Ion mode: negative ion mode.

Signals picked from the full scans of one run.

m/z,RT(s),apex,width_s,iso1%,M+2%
406.030,156,4.6e2,4,-,-
477.024,156,1.5e2,4,24,-
341.092,159,6.7e1,3,-,-
374.056,161,4.7e2,3,-,-
450.058,161,7.3e1,4,-,-
376.057,161,6.1e1,3,-,-
373.049,162,3.9e1,4,-,-
727.198,164,3.6e1,3,-,-
380.153,164,4.1e1,4,-,-
504.083,168,1.8e2,3,27,-
404.002,170,7.1e1,3,-,-
480.084,172,8.8e2,3,-,-
479.086,172,8.6e2,3,-,-
481.094,172,1.5e2,2,-,-
482.087,172,8.7e1,2,-,-
577.006,173,1.8e2,2,-,-
708.191,176,7.0e1,2,-,-
388.057,179,4.3e2,3,-,-
728.199,179,4.8e1,3,-,-
137.009,181,5.1e1,13,-,-
518.962,188,4.5e1,3,-,-
420.040,188,1.4e3,2,-,-
436.040,188,4.4e2,3,19,19
421.049,188,2.8e2,3,-,-
508.097,189,2.6e2,4,21,-
323.128,190,9.8e2,3,-,-
324.141,190,1.8e2,3,-,-
377.052,190,7.3e1,3,-,-
654.154,191,4.5e1,3,-,-
285.060,193,2.4e2,3,-,-
203.081,194,5.8e1,4,-,-
137.009,194,5.9e1,37,-,-
486.042,197,3.9e1,3,-,-
388.073,198,7.2e1,4,-,-
551.175,198,8.2e1,3,-,-
343.067,199,6.6e1,3,-,-
591.018,203,3.8e2,3,-,-
593.023,203,7.9e1,3,-,-
1023.161,203,6.2e1,2,-,-
545.019,203,5.5e1,4,-,-
562.067,203,4.8e1,4,-,-
534.072,203,4.5e1,3,-,-
589.029,203,4.2e1,3,-,-
494.094,203,3.7e3,4,-,-
492.766,203,9.5e2,2,-,-
985.209,203,7.9e2,2,-,-
428.102,203,5.7e2,3,19,17
1038.124,203,4.0e2,2,42,-
492.622,203,3.0e2,3,-,-
496.106,203,2.7e2,3,-,-
1007.188,203,1.5e2,2,-,-
1009.182,203,1.2e2,2,41,-
592.029,203,1.1e2,4,-,-
1533.246,203,9.1e1,2,-,-
642.987,203,7.5e1,4,-,-
1042.125,203,5.8e1,3,86,-
1136.098,203,4.8e1,3,-,-
572.060,204,2.5e2,3,-,-
962.153,204,7.7e1,3,-,-
248.846,204,6.8e1,4,-,-
1488.184,204,5.7e1,2,-,-
290.987,204,4.6e1,4,-,-
388.072,204,4.1e2,3,-,-
940.161,204,4.1e2,2,39,34
993.078,204,1.7e2,2,-,-
860.214,204,8.3e1,3,-,-
996.063,204,4.6e1,5,-,-
450.052,205,2.0e2,4,-,-
479.043,205,1.8e2,3,-,-
815.155,205,1.2e2,2,-,-
895.101,205,9.0e1,4,-,-
948.021,205,8.2e1,3,-,-
917.106,205,5.1e1,3,-,-
481.055,205,4.3e1,4,-,-
477.034,205,3.9e1,3,-,-
448.054,205,1.4e3,4,-,-
463.044,205,6.0e1,5,-,-
417.102,207,3.8e2,3,-,-
223.059,207,2.5e2,3,-,-
388.072,212,4.0e2,3,12,-
624.136,212,9.8e1,3,34,-
755.200,214,1.4e2,2,-,-
508.096,222,2.9e2,4,18,-
1133.305,224,5.6e1,3,-,-
739.201,225,3.5e3,3,35,9
838.126,225,1.6e2,3,79,-
792.125,225,7.9e1,2,-,-
1086.298,225,9.3e1,2,-,-
444.000,226,9.6e1,2,-,-
137.011,226,4.2e1,3,-,-
450.053,228,3.7e2,4,18,-
583.201,228,3.8e1,4,-,-
422.054,229,6.6e2,3,20,12
434.061,229,4.0e2,4,-,-
532.045,230,7.1e1,4,-,-
385.089,230,3.8e3,2,-,-
386.110,230,1.5e3,3,-,-
223.056,230,1.2e3,3,-,-
771.226,230,2.8e2,2,38,-
325.092,230,2.0e2,3,14,-
164.046,230,2.0e2,3,11,-
795.191,230,1.2e2,3,33,-
501.081,230,1.1e2,3,-,-
870.157,230,8.3e1,2,-,-
295.081,230,7.8e1,2,-,-
875.139,230,5.1e1,4,-,-
526.036,230,5.0e1,4,-,-
827.168,230,4.4e1,4,-,-
823.141,230,3.7e1,3,-,-
205.043,231,1.3e3,4,-,-
824.144,231,7.5e2,3,49,-
247.059,231,5.7e2,3,-,-
871.158,231,3.9e2,4,41,42
1211.267,231,3.7e2,3,44,-
387.120,231,3.3e2,4,17,-
206.054,231,2.5e2,3,-,-
265.070,231,2.1e2,3,-,-
769.214,231,1.6e2,5,-,-
248.067,231,9.0e1,3,-,-
607.158,231,7.9e1,4,-,-
421.089,231,7.3e1,3,-,-
427.101,231,7.1e1,3,-,-
179.066,231,5.9e1,4,-,-
533.044,231,5.6e1,4,-,-
367.104,231,4.5e1,4,-,-
116.927,231,4.2e1,7,-,-
530.032,231,3.9e2,4,-,-
190.026,231,3.1e2,4,16,-
551.173,231,1.7e2,5,30,-
473.087,231,8.4e1,4,-,-
862.126,231,3.8e1,5,-,-
593.146,233,3.8e2,3,31,-
232.072,233,1.3e2,3,-,-
468.153,233,4.4e1,3,-,-
231.063,234,8.6e2,4,-,-
549.077,235,4.4e1,3,-,-
609.149,235,3.9e1,4,-,-
478.057,236,1.3e3,3,-,-
479.058,236,8.5e2,3,20,48
509.050,236,2.5e2,3,29,-
493.056,236,1.6e2,4,-,-
873.152,236,1.4e2,3,34,-
525.046,236,6.4e1,2,-,-
875.166,236,6.4e1,3,-,-
483.059,236,6.3e1,4,-,-
955.123,236,5.6e1,3,-,-
475.040,236,3.8e1,3,-,-
506.114,237,4.7e2,3,27,-
137.010,237,5.0e1,4,-,-
389.123,237,6.2e1,3,-,-
522.112,237,5.1e1,4,-,-
785.210,238,3.7e1,4,-,-
205.048,239,6.0e2,3,-,-
386.114,239,5.5e2,3,22,-
223.059,239,5.2e2,4,-,-
484.029,239,2.8e2,4,39,11
825.150,239,2.1e2,3,-,-
577.152,239,1.3e2,3,25,-
224.066,239,6.3e1,4,-,-
878.067,239,4.1e1,4,-,-
609.140,239,4.0e2,3,30,11
247.059,239,2.2e2,3,21,-
164.047,239,8.0e1,4,-,-
530.027,239,4.1e1,4,-,-
427.089,239,4.0e1,5,-,-
265.071,240,6.6e1,4,-,-
431.191,242,1.7e2,3,-,-
339.107,244,4.3e1,4,-,-
551.174,248,4.1e1,7,-,-
593.149,249,4.3e2,3,40,-
513.211,249,5.0e1,3,-,-
460.128,250,1.1e2,5,27,-
369.074,250,4.7e1,3,-,-
755.199,251,1.1e2,3,44,-
352.104,251,7.5e1,3,-,-
137.008,252,4.6e1,39,-,-
513.203,252,1.2e2,3,22,-
692.063,256,2.0e2,4,-,-
693.069,256,1.7e2,3,38,-
646.060,256,1.5e2,4,59,-
447.086,256,4.6e1,3,-,-
593.137,256,4.7e3,4,33,-
1189.311,256,4.7e1,3,-,-
402.086,257,2.6e2,3,17,11
322.090,257,1.6e2,4,-,-
968.177,257,4.5e1,4,-,-
420.039,258,7.8e1,4,-,-
623.156,261,8.3e1,4,-,-
753.221,262,6.7e1,4,-,-
385.182,264,1.2e2,4,-,-
530.105,264,5.4e1,4,-,-
480.098,264,3.9e1,4,-,-
402.088,264,2.0e2,3,-,-
385.187,264,1.0e2,6,-,-
431.190,264,4.1e1,4,34,-
521.199,266,3.9e1,4,-,-
739.205,267,1.0e2,4,-,-
635.157,269,5.3e1,2,-,-
480.058,271,1.3e3,4,25,14
509.052,271,1.6e2,4,-,-
